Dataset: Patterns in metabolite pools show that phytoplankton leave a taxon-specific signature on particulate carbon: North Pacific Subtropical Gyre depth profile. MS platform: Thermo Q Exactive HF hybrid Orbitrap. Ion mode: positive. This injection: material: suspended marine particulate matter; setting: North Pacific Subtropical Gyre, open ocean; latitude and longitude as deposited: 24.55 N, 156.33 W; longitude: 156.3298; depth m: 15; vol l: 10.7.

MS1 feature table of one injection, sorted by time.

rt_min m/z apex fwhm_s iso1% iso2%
0.60 426.895 5.3e5 2 - -
0.60 303.469 5.3e5 3 - -
0.60 276.440 5.2e5 2 - -
0.60 314.977 5.1e5 2 59 -
0.60 287.966 5.1e5 2 - -
0.60 173.990 5.1e5 2 - -
0.60 263.050 5.0e5 2 - -
0.60 359.411 4.8e5 2 - -
0.60 186.497 4.7e5 2 - -
0.60 119.490 4.7e5 2 - -
0.60 378.433 4.5e5 2 74 -
0.60 169.065 4.5e5 3 - -
0.60 390.909 4.3e5 2 - -
0.60 303.970 4.2e5 3 - -
0.60 359.912 4.1e5 2 - -
0.60 161.017 3.9e5 4 - -
0.60 171.501 3.9e5 2 - -
0.60 309.939 3.8e5 2 - -
0.60 176.524 3.8e5 2 - -
0.60 528.354 3.6e5 2 - -
0.60 231.108 3.6e5 2 - -
0.60 161.515 3.4e5 3 - -
0.60 322.934 3.4e5 3 - -
0.60 243.501 3.4e5 2 - -
0.60 396.902 3.1e5 2 - -
0.60 294.451 3.0e5 3 - -
0.60 234.982 2.7e5 3 - -
0.61 417.888 6.2e5 2 - -
0.61 377.435 6.1e5 2 71 -
0.61 279.960 6.1e5 2 - -
0.61 240.042 6.1e5 2 - -
0.61 102.971 6.0e5 2 - -
0.61 357.920 6.0e5 2 - -
0.61 301.423 5.8e5 2 - -
0.61 291.943 5.7e5 2 - -
0.61 197.507 5.6e5 2 - -
0.61 424.897 5.6e5 2 - -
0.61 111.040 5.5e5 2 - -
0.61 222.969 5.5e5 1 - -
0.61 337.930 5.5e5 1 - -
0.61 238.982 5.4e5 2 - -
0.61 213.969 5.4e5 2 - -
0.61 221.957 5.4e5 2 - -
0.61 306.939 5.4e5 2 - -
0.61 105.493 5.4e5 2 - -
0.61 122.548 5.4e5 2 - -
0.61 128.495 5.3e5 2 - -
0.61 346.918 5.3e5 2 - -
0.61 413.899 5.3e5 2 - -
0.61 246.022 5.3e5 3 - -
0.61 198.005 5.1e5 3 - -
0.61 104.031 5.0e5 2 - -
0.61 437.404 4.8e5 2 - -
0.61 337.264 4.7e5 2 - -
0.61 144.005 4.6e5 2 - -
0.61 176.026 4.6e5 2 - -
0.61 472.866 4.4e5 2 - -
0.61 452.875 4.4e5 2 - -
0.61 118.473 4.3e5 2 - -
0.61 273.950 4.3e5 2 - -
0.61 360.410 4.2e5 2 - -
0.61 138.028 4.2e5 2 - -
0.61 283.456 4.2e5 2 - -
0.61 291.929 4.1e5 2 - -
0.61 327.278 4.1e5 1 - -
0.61 471.867 3.9e5 2 - -
0.61 483.875 3.8e5 2 - -
0.61 452.893 3.8e5 2 - -
0.61 425.878 3.8e5 2 - -
0.61 184.482 3.8e5 1 - -
0.61 283.954 3.7e5 2 - -
0.61 406.887 3.7e5 2 - -
0.61 137.970 3.5e5 2 - -
0.61 425.896 3.3e5 2 - -
0.61 452.542 3.2e5 2 - -
0.61 483.375 3.2e5 2 - -
0.61 327.976 2.8e5 2 - -
0.61 326.453 6.0e5 2 - -
0.61 298.933 5.9e5 2 - -
0.61 503.871 5.9e5 2 - -
0.61 231.975 5.9e5 2 - -
0.61 176.493 5.6e5 3 - -
0.61 324.932 5.5e5 2 - -
0.61 312.456 5.5e5 2 - -
0.61 257.498 5.4e5 3 - -
0.61 139.487 5.4e5 2 - -
0.61 212.478 5.3e5 3 - -
0.61 485.373 5.3e5 2 - -
0.61 263.934 5.2e5 2 - -
0.61 271.448 5.2e5 2 - -
0.61 160.000 5.2e5 2 - -
0.61 365.927 5.1e5 3 - -
0.61 165.508 5.0e5 3 - -
0.61 307.432 5.0e5 2 - -
0.61 320.920 4.9e5 1 - -
0.61 310.441 4.8e5 1 - -
0.61 366.427 4.8e5 2 - -
0.61 500.351 4.5e5 2 - -
0.61 183.016 4.5e5 2 - -
0.61 374.914 4.3e5 2 - -
